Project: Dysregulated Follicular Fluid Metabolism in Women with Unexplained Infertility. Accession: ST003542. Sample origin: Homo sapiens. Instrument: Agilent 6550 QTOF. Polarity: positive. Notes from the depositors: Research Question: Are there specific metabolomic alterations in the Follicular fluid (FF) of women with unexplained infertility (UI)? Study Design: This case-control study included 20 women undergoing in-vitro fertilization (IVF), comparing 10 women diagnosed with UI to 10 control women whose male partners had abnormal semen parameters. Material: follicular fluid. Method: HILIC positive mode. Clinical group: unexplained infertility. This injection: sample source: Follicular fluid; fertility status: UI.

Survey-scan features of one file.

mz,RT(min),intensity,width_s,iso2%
326.896,21.97,6.8e3,24,-
589.218,21.97,4.8e3,24,-
432.187,21.97,1.6e3,90,-
418.168,21.97,1.3e3,38,-
759.170,22.06,3.3e3,29,-
881.235,22.06,1.9e3,23,-
127.125,22.06,1.4e3,75,-
859.254,22.13,1.8e3,43,-
305.300,22.13,9.9e2,18,-
311.124,22.21,5.4e3,24,-
339.370,22.21,5.1e3,42,-
294.312,22.21,1.6e3,43,-
325.175,22.21,1.4e3,88,-
716.543,22.21,1.2e3,62,-
363.308,22.21,1.2e3,48,-
453.230,22.21,1.1e3,39,-
313.356,22.21,1.1e3,24,-
281.147,22.29,2.5e3,223,-
903.291,22.29,1.5e3,29,-
523.289,22.29,1.2e3,24,-
749.511,22.29,1.2e3,33,-
656.575,22.29,1.1e3,24,-
387.133,22.38,6.7e3,29,-
445.092,22.38,2.1e3,24,-
667.648,22.38,1.2e3,95,-
373.118,22.46,7.8e3,29,-
429.117,22.46,4.2e3,34,-
569.214,22.46,3.6e3,29,-
583.229,22.46,3.4e3,24,-
385.176,22.46,3.3e3,34,-
431.076,22.46,2.2e3,29,-
431.115,22.46,1.7e3,20,-
487.075,22.46,1.6e3,24,-
403.106,22.46,1.4e3,20,-
203.151,22.46,1.1e3,29,-
425.365,22.46,9.8e2,71,-
343.128,22.54,7.4e3,28,-
415.102,22.54,4.0e3,33,-
359.103,22.54,2.8e3,29,-
473.060,22.54,2.1e3,24,-
401.086,22.54,1.9e3,28,-
417.099,22.54,1.7e3,24,-
475.057,22.54,1.4e3,24,-
462.269,22.62,1.4e3,24,-
330.333,22.62,1.3e3,75,-
758.563,22.62,1.2e3,43,-
380.216,22.76,1.4e3,18,-
252.119,22.76,1.1e3,23,-
